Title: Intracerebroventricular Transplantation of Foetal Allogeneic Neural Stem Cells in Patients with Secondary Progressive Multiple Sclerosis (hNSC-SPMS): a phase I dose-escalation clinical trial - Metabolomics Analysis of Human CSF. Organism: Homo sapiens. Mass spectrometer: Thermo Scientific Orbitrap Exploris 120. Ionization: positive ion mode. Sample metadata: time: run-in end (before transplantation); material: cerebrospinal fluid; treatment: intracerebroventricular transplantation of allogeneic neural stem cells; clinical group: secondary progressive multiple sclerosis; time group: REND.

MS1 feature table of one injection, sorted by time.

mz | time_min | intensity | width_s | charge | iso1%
352.898 | 3.78 | 2.9e5 | 2 | - | -
556.860 | 3.78 | 2.9e5 | 1 | - | -
135.003 | 3.78 | 2.4e5 | 3 | - | -
692.835 | 3.78 | 2.3e5 | 1 | - | -
624.848 | 3.78 | 2.3e5 | 1 | - | -
218.920 | 3.78 | 1.9e5 | 2 | - | -
880.827 | 3.78 | 1.8e5 | 2 | - | -
760.823 | 3.78 | 1.6e5 | 1 | - | -
422.882 | 3.78 | 1.4e5 | 1 | - | -
795.575 | 3.78 | 1.4e5 | 2 | 1 | 68
828.811 | 3.78 | 1.3e5 | 1 | - | -
490.869 | 3.78 | 1.2e5 | 2 | - | -
927.820 | 3.78 | 1.1e5 | 1 | - | -
558.857 | 3.78 | 1.1e5 | 1 | - | -
812.839 | 3.78 | 9.9e4 | 1 | - | -
284.910 | 3.78 | 9.8e4 | 2 | - | -
383.204 | 3.78 | 9.6e4 | 4 | - | -
832.583 | 3.78 | 8.6e4 | 2 | - | -
694.832 | 3.78 | 8.1e4 | 1 | - | -
896.797 | 3.78 | 8.1e4 | 1 | - | -
307.188 | 3.78 | 7.1e4 | 2 | - | -
80.948 | 3.78 | 6.7e4 | 1 | - | -
291.193 | 3.78 | 6.6e4 | 3 | - | -
805.347 | 3.78 | 6.5e4 | 1 | - | -
907.328 | 3.78 | 6.5e4 | 2 | 2 | 144
626.845 | 3.78 | 6.5e4 | 2 | - | -
174.029 | 3.78 | 6.3e4 | 2 | - | -
834.654 | 3.78 | 6.2e4 | 2 | - | -
785.086 | 3.78 | 5.5e4 | 2 | - | -
395.277 | 3.78 | 4.9e4 | 2 | - | -
857.186 | 3.78 | 4.8e4 | 2 | - | -
493.202 | 3.78 | 4.8e4 | 2 | - | -
850.555 | 3.79 | 3.6e5 | 2 | - | -
876.571 | 3.79 | 2.8e5 | 2 | - | -
88.112 | 3.79 | 2.7e5 | 2 | - | -
804.845 | 3.79 | 2.7e5 | 1 | - | -
940.820 | 3.79 | 2.4e5 | 1 | - | -
834.599 | 3.79 | 2.1e5 | 2 | 1 | 66
736.858 | 3.79 | 2.1e5 | 1 | - | -
790.248 | 3.79 | 1.8e5 | 4 | 1 | 68
413.885 | 3.79 | 1.8e5 | 2 | - | -
948.814 | 3.79 | 1.6e5 | 1 | - | -
893.826 | 3.79 | 1.2e5 | 1 | - | -
835.667 | 3.79 | 9.8e4 | 2 | - | -
354.895 | 3.79 | 9.4e4 | 2 | - | -
783.070 | 3.79 | 9.1e4 | 2 | - | -
944.559 | 3.79 | 8.0e4 | 3 | - | -
825.839 | 3.79 | 7.6e4 | 2 | - | -
734.570 | 3.79 | 6.4e4 | 2 | - | -
812.673 | 3.79 | 6.2e4 | 2 | - | -
814.689 | 3.79 | 6.2e4 | 2 | - | -
792.589 | 3.79 | 6.0e4 | 2 | - | -
649.125 | 3.79 | 7.3e5 | 1 | 1 | 41
216.019 | 3.79 | 2.8e5 | 1 | - | -
345.898 | 3.79 | 1.9e5 | 2 | - | -
194.118 | 3.79 | 1.8e5 | 1 | - | -
242.925 | 3.79 | 1.7e5 | 2 | - | -
317.903 | 3.79 | 1.6e5 | 2 | - | -
118.123 | 3.79 | 1.3e5 | 2 | - | -
277.910 | 3.79 | 1.3e5 | 2 | - | -
480.157 | 3.79 | 1.2e5 | 4 | - | -
645.187 | 3.79 | 1.2e5 | 1 | - | -
84.081 | 3.79 | 1.1e5 | 2 | - | -
813.620 | 3.79 | 1.1e5 | 1 | - | -
429.089 | 3.79 | 1.1e5 | 1 | - | -
709.091 | 3.79 | 8.4e4 | 1 | - | -
789.621 | 3.79 | 7.4e4 | 2 | - | -
785.654 | 3.79 | 7.1e4 | 1 | - | -
105.954 | 3.79 | 5.6e5 | 1 | - | -
230.140 | 3.79 | 4.7e5 | 1 | - | -
350.115 | 3.79 | 3.8e5 | 1 | - | -
145.979 | 3.79 | 3.5e5 | 1 | - | -
213.142 | 3.79 | 3.1e5 | 1 | - | -
130.159 | 3.79 | 3.1e5 | 4 | - | -
688.162 | 3.79 | 2.4e5 | 3 | - | -
575.106 | 3.79 | 2.1e5 | 1 | - | -
147.977 | 3.79 | 1.9e5 | 1 | - | -
165.113 | 3.79 | 1.8e5 | 1 | - | -
744.591 | 3.79 | 8.4e4 | 2 | - | -
209.946 | 3.80 | 7.4e5 | 1 | - | -
355.876 | 3.80 | 6.0e5 | 1 | - | -
206.019 | 3.80 | 4.1e5 | 2 | - | -
354.932 | 3.80 | 3.4e5 | 4 | - | -
131.033 | 3.80 | 2.1e5 | 4 | - | -
158.972 | 3.80 | 8.4e5 | 2 | - | -
101.509 | 3.80 | 8.1e5 | 2 | - | -
326.920 | 3.80 | 7.9e5 | 1 | - | -
142.991 | 3.80 | 7.7e5 | 2 | - | -
151.035 | 3.80 | 7.6e5 | 1 | - | -
480.721 | 3.80 | 7.5e5 | 3 | 2 | 77
73.532 | 3.80 | 7.4e5 | 1 | - | -
119.029 | 3.80 | 6.7e5 | 2 | - | -
493.729 | 3.80 | 6.4e5 | 3 | 2 | 76
271.916 | 3.80 | 6.0e5 | 1 | - | -
332.911 | 3.80 | 5.9e5 | 1 | - | -
302.916 | 3.80 | 5.2e5 | 6 | - | -
359.819 | 3.80 | 4.9e5 | 1 | - | -
204.020 | 3.80 | 4.9e5 | 1 | - | -
307.900 | 3.80 | 4.8e5 | 1 | - | -
95.044 | 3.80 | 4.6e5 | 2 | - | -
304.902 | 3.80 | 4.6e5 | 1 | - | -
333.047 | 3.80 | 4.5e5 | 6 | - | -
291.885 | 3.80 | 4.4e5 | 1 | - | -
123.040 | 3.80 | 4.2e5 | 2 | - | -
154.486 | 3.80 | 3.9e5 | 1 | - | -
83.038 | 3.80 | 3.8e5 | 1 | - | -
425.774 | 3.80 | 2.8e5 | 4 | - | -
69.994 | 3.80 | 2.5e5 | 3 | - | -
407.066 | 3.80 | 2.1e5 | 4 | - | -
264.873 | 3.80 | 2.0e5 | 1 | - | -
364.798 | 3.80 | 2.0e5 | 1 | - | -
702.214 | 3.80 | 1.8e5 | 18 | - | -
108.518 | 3.81 | 8.4e5 | 1 | - | -
420.290 | 3.81 | 8.2e5 | 3 | 2 | 37
224.012 | 3.81 | 8.1e5 | 5 | - | -
118.029 | 3.81 | 7.8e5 | 1 | - | -
105.520 | 3.81 | 7.1e5 | 8 | - | -
196.017 | 3.81 | 6.7e5 | 7 | - | -
130.035 | 3.81 | 6.6e5 | 1 | - | -
133.530 | 3.81 | 6.6e5 | 1 | - | -
145.954 | 3.81 | 6.5e5 | 2 | - | -
142.959 | 3.81 | 6.2e5 | 5 | - | -
117.960 | 3.81 | 6.1e5 | 8 | - | -
185.997 | 3.81 | 5.5e5 | 3 | - | -
428.771 | 3.81 | 5.2e5 | 1 | - | -
112.517 | 3.81 | 5.1e5 | 2 | - | -
157.988 | 3.81 | 4.9e5 | 1 | - | -
200.996 | 3.81 | 4.8e5 | 7 | - | -
420.266 | 3.81 | 4.5e5 | 2 | - | -
246.862 | 3.81 | 4.5e5 | 3 | - | -
183.982 | 3.81 | 4.4e5 | 5 | - | -
143.981 | 3.81 | 4.2e5 | 2 | - | -
77.500 | 3.81 | 4.1e5 | 2 | - | -
139.041 | 3.81 | 4.1e5 | 4 | - | -
155.987 | 3.81 | 4.0e5 | 2 | - | -
413.780 | 3.81 | 4.0e5 | 2 | - | -
101.012 | 3.81 | 3.9e5 | 3 | - | -
120.526 | 3.81 | 3.9e5 | 1 | - | -
228.008 | 3.81 | 3.9e5 | 2 | - | -
92.504 | 3.81 | 3.8e5 | 2 | - | -
413.267 | 3.81 | 3.8e5 | 3 | - | -
399.770 | 3.81 | 3.4e5 | 1 | - | -
211.010 | 3.81 | 3.4e5 | 2 | - | -
68.495 | 3.81 | 3.2e5 | 2 | - | -
161.995 | 3.81 | 3.1e5 | 3 | - | -
143.997 | 3.81 | 3.1e5 | 2 | - | -
201.991 | 3.81 | 3.1e5 | 11 | - | -
163.491 | 3.81 | 2.8e5 | 2 | - | -
100.932 | 3.81 | 2.7e5 | 2 | - | -
187.981 | 3.81 | 2.5e5 | 1 | - | -
121.023 | 3.81 | 2.4e5 | 3 | - | -
114.558 | 3.81 | 2.2e5 | 4 | - | -
169.006 | 3.81 | 2.1e5 | 5 | - | -
412.767 | 3.81 | 1.9e5 | 2 | - | -
197.001 | 3.81 | 1.6e5 | 8 | - | -
193.977 | 3.81 | 7.1e5 | 2 | - | -
94.006 | 3.81 | 6.6e5 | 2 | - | -
434.807 | 3.81 | 5.9e5 | 1 | - | -
296.038 | 3.81 | 5.7e5 | 10 | - | -
113.519 | 3.81 | 4.6e5 | 3 | - | -
120.026 | 3.81 | 4.5e5 | 2 | - | -
419.766 | 3.81 | 4.4e5 | 2 | - | -
315.890 | 3.81 | 4.0e5 | 2 | - | -
72.991 | 3.81 | 4.0e5 | 2 | - | -
119.028 | 3.81 | 3.7e5 | 2 | - | -
113.528 | 3.81 | 3.7e5 | 2 | - | -
432.764 | 3.81 | 3.7e5 | 2 | - | -
427.298 | 3.81 | 3.6e5 | 3 | - | -
217.007 | 3.81 | 3.3e5 | 2 | - | -
412.777 | 3.81 | 3.1e5 | 2 | - | -
317.889 | 3.81 | 3.0e5 | 2 | - | -
406.274 | 3.81 | 3.0e5 | 4 | - | -
208.015 | 3.81 | 2.8e5 | 2 | - | -
81.996 | 3.81 | 2.8e5 | 2 | - | -
101.010 | 3.81 | 2.3e5 | 3 | - | -
133.032 | 3.81 | 2.0e5 | 3 | - | -
506.737 | 3.81 | 1.7e5 | 2 | - | -
178.991 | 3.82 | 8.1e5 | 5 | - | -
174.983 | 3.82 | 7.4e5 | 1 | - | -
169.960 | 3.82 | 6.8e5 | 2 | - | -
103.011 | 3.82 | 6.6e5 | 2 | - | -
115.517 | 3.82 | 6.4e5 | 2 | - | -
134.954 | 3.82 | 5.6e5 | 2 | - | -
116.517 | 3.82 | 5.6e5 | 2 | - | -
122.525 | 3.82 | 5.3e5 | 2 | - | -
421.766 | 3.82 | 5.1e5 | 2 | - | -
407.258 | 3.82 | 4.8e5 | 2 | - | -
344.904 | 3.82 | 4.7e5 | 2 | - | -
346.901 | 3.82 | 4.6e5 | 1 | - | -
117.530 | 3.82 | 4.3e5 | 2 | - | -
248.148 | 3.82 | 4.0e5 | 7 | - | -
125.536 | 3.82 | 3.5e5 | 4 | - | -
105.963 | 3.82 | 3.1e5 | 1 | - | -
125.964 | 3.82 | 2.8e5 | 2 | - | -
82.994 | 3.82 | 2.7e5 | 2 | - | -
497.726 | 3.82 | 2.6e5 | 2 | - | -
123.523 | 3.82 | 2.5e5 | 3 | - | -
187.997 | 3.82 | 2.4e5 | 2 | - | -
73.989 | 3.82 | 2.3e5 | 2 | - | -
69.495 | 3.82 | 2.1e5 | 4 | - | -
261.465 | 3.82 | 2.0e5 | 4 | - | -
407.346 | 3.82 | 1.9e5 | 3 | - | -
310.910 | 3.82 | 1.9e5 | 2 | - | -
155.975 | 3.82 | 1.5e5 | 5 | - | -
426.276 | 3.82 | 1.4e5 | 3 | - | -
357.301 | 3.82 | 1.4e5 | 4 | - | -
813.685 | 3.82 | 1.3e5 | 3 | - | -
90.005 | 3.82 | 8.1e5 | 8 | - | -
132.955 | 3.82 | 6.9e5 | 2 | - | -
162.984 | 3.82 | 6.6e5 | 2 | - | -
131.035 | 3.82 | 5.0e5 | 2 | - | -
215.008 | 3.82 | 4.7e5 | 2 | - | -
203.022 | 3.82 | 4.4e5 | 4 | - | -
122.964 | 3.82 | 4.2e5 | 4 | - | -
91.009 | 3.82 | 4.0e5 | 3 | - | -
175.492 | 3.82 | 4.0e5 | 4 | - | -
105.009 | 3.82 | 3.8e5 | 1 | - | -
129.536 | 3.82 | 3.7e5 | 3 | - | -
95.004 | 3.82 | 3.6e5 | 2 | - | -
186.000 | 3.82 | 3.6e5 | 2 | - | -
166.991 | 3.82 | 3.4e5 | 1 | - | -
125.954 | 3.82 | 3.2e5 | 3 | - | -
348.899 | 3.82 | 3.2e5 | 2 | - | -
177.981 | 3.82 | 3.1e5 | 4 | - | -
406.758 | 3.82 | 2.9e5 | 3 | - | -
166.980 | 3.82 | 2.9e5 | 2 | - | -
456.168 | 3.82 | 2.3e5 | 8 | - | -
424.762 | 3.82 | 2.2e5 | 1 | - | -
224.992 | 3.82 | 1.9e5 | 4 | - | -
234.132 | 3.83 | 8.3e5 | 7 | - | -
434.306 | 3.83 | 8.0e5 | 3 | - | -
104.009 | 3.83 | 6.2e5 | 2 | - | -
123.955 | 3.83 | 5.3e5 | 2 | - | -
157.974 | 3.83 | 4.8e5 | 3 | - | -
108.023 | 3.83 | 4.6e5 | 7 | - | -
428.269 | 3.83 | 3.8e5 | 3 | - | -
119.515 | 3.83 | 3.8e5 | 1 | - | -
148.969 | 3.83 | 3.7e5 | 2 | - | -
78.999 | 3.83 | 2.9e5 | 5 | - | -
91.001 | 3.83 | 2.7e5 | 2 | - | -
252.460 | 3.83 | 2.7e5 | 3 | - | -
114.516 | 3.83 | 2.7e5 | 2 | - | -
150.996 | 3.83 | 2.6e5 | 10 | - | -
128.951 | 3.83 | 2.3e5 | 3 | - | -
168.999 | 3.83 | 2.2e5 | 8 | - | -
161.494 | 3.83 | 2.2e5 | 5 | - | -
107.518 | 3.83 | 2.1e5 | 10 | - | -
478.330 | 3.83 | 2.0e5 | 3 | - | -
406.338 | 3.83 | 1.9e5 | 1 | - | -
150.966 | 3.83 | 1.9e5 | 1 | - | -
222.032 | 3.83 | 1.7e5 | 5 | - | -
221.994 | 3.83 | 1.7e5 | 4 | - | -
535.170 | 3.83 | 1.5e5 | 3 | - | -
188.000 | 3.83 | 6.9e5 | 6 | - | -
434.273 | 3.83 | 4.6e5 | 3 | - | -
105.016 | 3.83 | 4.0e5 | 4 | - | -
812.617 | 3.83 | 3.5e5 | 4 | - | -
96.961 | 3.83 | 2.5e5 | 4 | - | -
300.921 | 3.83 | 2.3e5 | 6 | - | -
67.996 | 3.83 | 2.2e5 | 6 | - | -
247.468 | 3.83 | 2.1e5 | 4 | - | -
164.994 | 3.83 | 2.1e5 | 3 | - | -
391.284 | 3.83 | 1.9e5 | 4 | - | -
811.669 | 3.83 | 1.7e5 | 2 | - | -
297.037 | 3.83 | 3.6e5 | 2 | - | -
89.011 | 3.83 | 3.6e5 | 5 | - | -
169.977 | 3.83 | 3.5e5 | 6 | - | -
224.989 | 3.83 | 3.0e5 | 8 | - | -
127.979 | 3.83 | 2.3e5 | 6 | - | -
165.983 | 3.83 | 2.3e5 | 9 | - | -
184.989 | 3.83 | 2.3e5 | 5 | - | -
91.028 | 3.83 | 1.7e5 | 4 | - | -
429.089 | 3.83 | 1.7e5 | 20 | - | -
785.654 | 3.83 | 1.4e5 | 2 | - | -
119.523 | 3.84 | 4.5e5 | 9 | - | -
251.935 | 3.84 | 2.9e5 | 4 | - | -
537.150 | 3.84 | 2.6e5 | 31 | - | -
249.957 | 3.84 | 2.1e5 | 2 | - | -
196.994 | 3.84 | 2.0e5 | 5 | - | -
140.951 | 3.84 | 1.6e5 | 4 | - | -
270.106 | 3.84 | 1.5e5 | 3 | - | -
155.987 | 3.84 | 3.8e5 | 5 | - | -
130.979 | 3.84 | 1.7e5 | 2 | - | -
314.850 | 3.84 | 9.9e4 | 2 | - | -
107.020 | 3.85 | 7.3e5 | 6 | - | -
129.979 | 3.85 | 2.4e5 | 9 | - | -
254.645 | 3.85 | 2.2e5 | 5 | - | -
224.067 | 3.85 | 1.2e5 | 2 | - | -
89.003 | 3.85 | 1.1e5 | 3 | - | -
131.035 | 3.85 | 4.5e5 | 4 | - | -
521.136 | 3.85 | 3.9e5 | 15 | - | -
556.173 | 3.85 | 3.1e5 | 15 | - | -
101.012 | 3.85 | 2.9e5 | 5 | - | -
120.526 | 3.85 | 2.4e5 | 2 | - | -
110.004 | 3.85 | 1.7e5 | 2 | - | -
119.536 | 3.85 | 1.5e5 | 2 | - | -
206.020 | 3.86 | 3.5e5 | 1 | - | -
98.016 | 3.86 | 3.4e5 | 6 | - | -
259.029 | 3.86 | 3.3e5 | 9 | - | -
299.062 | 3.86 | 1.1e5 | 2 | - | -
593.158 | 3.86 | 6.3e5 | 22 | 1 | 49
150.014 | 3.86 | 3.9e5 | 11 | - | -
407.820 | 3.86 | 2.9e5 | 5 | - | -
108.015 | 3.86 | 2.6e5 | 14 | - | -
160.964 | 3.86 | 1.4e5 | 2 | - | -
235.206 | 3.86 | 1.1e5 | 2 | - | -
555.176 | 3.87 | 4.0e5 | 29 | - | -
119.514 | 3.87 | 3.4e5 | 4 | - | -
115.517 | 3.87 | 2.2e5 | 4 | - | -
224.992 | 3.87 | 1.2e5 | 1 | - | -
143.959 | 3.88 | 2.8e5 | 5 | - | -
114.519 | 3.88 | 2.2e5 | 2 | - | -
72.937 | 3.88 | 1.8e5 | 8 | - | -
595.156 | 3.88 | 1.7e5 | 16 | - | -
130.967 | 3.88 | 1.4e5 | 2 | - | -
595.138 | 3.88 | 1.3e5 | 2 | - | -
110.039 | 3.88 | 1.0e5 | 3 | - | -
69.495 | 3.88 | 9.7e4 | 1 | - | -
125.530 | 3.88 | 3.2e5 | 6 | - | -
83.061 | 3.88 | 2.2e5 | 8 | - | -
70.013 | 3.88 | 1.7e5 | 2 | - | -
522.137 | 3.88 | 1.6e5 | 5 | - | -
132.975 | 3.88 | 1.5e5 | 4 | - | -
447.117 | 3.88 | 5.2e5 | 5 | - | -
259.529 | 3.88 | 1.3e5 | 3 | - | -
520.139 | 3.89 | 5.8e5 | 21 | - | -
891.647 | 3.89 | 5.5e5 | 2 | - | -
234.634 | 3.89 | 2.5e5 | 3 | - | -
131.930 | 3.89 | 2.1e5 | 5 | - | -
137.038 | 3.89 | 2.1e5 | 6 | - | -
369.352 | 3.89 | 2.0e5 | 4 | - | -
213.983 | 3.89 | 1.9e5 | 2 | - | -
320.884 | 3.89 | 1.4e5 | 2 | - | -
165.994 | 3.89 | 1.4e5 | 10 | - | -
83.536 | 3.89 | 1.3e5 | 3 | - | -
114.055 | 3.89 | 1.2e5 | 2 | - | -
173.030 | 3.89 | 4.7e5 | 11 | - | -
110.542 | 3.89 | 1.7e5 | 8 | - | -
466.128 | 3.89 | 1.4e5 | 1 | - | -
631.193 | 3.89 | 1.3e5 | 2 | - | -
955.120 | 3.90 | 3.7e5 | 3 | - | -
277.860 | 3.90 | 1.7e5 | 2 | - | -
954.483 | 3.90 | 1.1e5 | 2 | - | -
174.953 | 3.90 | 4.6e5 | 4 | - | -
318.887 | 3.90 | 4.3e5 | 2 | - | -
891.713 | 3.90 | 2.4e5 | 5 | - | -
285.243 | 3.90 | 9.9e4 | 4 | - | -
668.178 | 3.91 | 1.7e5 | 12 | - | -
93.004 | 3.91 | 1.3e5 | 2 | - | -
890.446 | 3.91 | 3.5e5 | 2 | 1 | 70
955.191 | 3.91 | 3.1e5 | 3 | - | -
890.379 | 3.91 | 2.6e5 | 2 | - | -
249.939 | 3.91 | 2.4e5 | 11 | - | -
835.794 | 3.91 | 2.0e5 | 5 | - | -
92.504 | 3.91 | 1.9e5 | 5 | - | -
95.044 | 3.91 | 1.5e5 | 5 | - | -
955.549 | 3.91 | 1.2e5 | 2 | - | -
836.045 | 3.92 | 3.0e5 | 3 | - | -
138.480 | 3.92 | 2.0e5 | 6 | - | -
834.980 | 3.92 | 1.2e5 | 2 | - | -
193.989 | 3.92 | 2.3e5 | 9 | - | -
890.582 | 3.92 | 1.8e5 | 2 | - | -
104.008 | 3.92 | 1.5e5 | 2 | - | -
196.994 | 3.92 | 1.0e5 | 9 | - | -
890.648 | 3.92 | 3.2e5 | 2 | - | -
890.512 | 3.92 | 2.1e5 | 4 | - | -
213.946 | 3.92 | 1.2e5 | 2 | - | -
955.049 | 3.93 | 3.1e5 | 2 | - | -
131.035 | 3.93 | 2.2e5 | 2 | - | -
282.910 | 3.93 | 2.2e5 | 5 | - | -
271.917 | 3.93 | 1.3e5 | 6 | - | -
611.169 | 3.93 | 1.2e5 | 9 | - | -
94.547 | 3.93 | 1.1e5 | 5 | - | -
203.086 | 3.94 | 1.4e5 | 3 | - | -
891.513 | 3.94 | 4.8e5 | 2 | - | -
835.858 | 3.94 | 4.4e5 | 2 | - | -
955.335 | 3.94 | 2.8e5 | 2 | - | -
125.954 | 3.94 | 1.1e5 | 3 | - | -
161.970 | 3.94 | 1.1e5 | 4 | - | -
891.579 | 3.95 | 2.0e5 | 8 | - | -
287.980 | 3.95 | 1.3e5 | 8 | - | -
115.964 | 3.95 | 8.2e5 | 2 | - | -
162.984 | 3.95 | 1.7e5 | 7 | - | -
340.285 | 3.95 | 1.2e5 | 10 | - | -
115.522 | 3.95 | 9.7e4 | 4 | - | -
890.381 | 3.96 | 3.3e5 | 2 | - | -
300.055 | 3.96 | 3.2e5 | 3 | - | -
954.120 | 3.96 | 1.4e5 | 5 | - | -
891.779 | 3.96 | 1.4e5 | 3 | - | -
98.016 | 3.96 | 2.1e5 | 2 | - | -
137.038 | 3.96 | 9.1e4 | 5 | - | -
538.150 | 3.97 | 1.1e5 | 9 | - | -
131.035 | 3.97 | 1.4e5 | 2 | - | -
140.068 | 3.97 | 1.4e5 | 7 | - | -
333.548 | 3.97 | 1.1e5 | 8 | - | -
72.937 | 3.97 | 9.4e4 | 5 | - | -
669.175 | 3.97 | 8.6e4 | 2 | - | -
954.192 | 3.97 | 2.4e5 | 2 | - | -
890.313 | 3.97 | 1.5e5 | 4 | - | -
199.029 | 3.97 | 1.3e5 | 10 | - | -
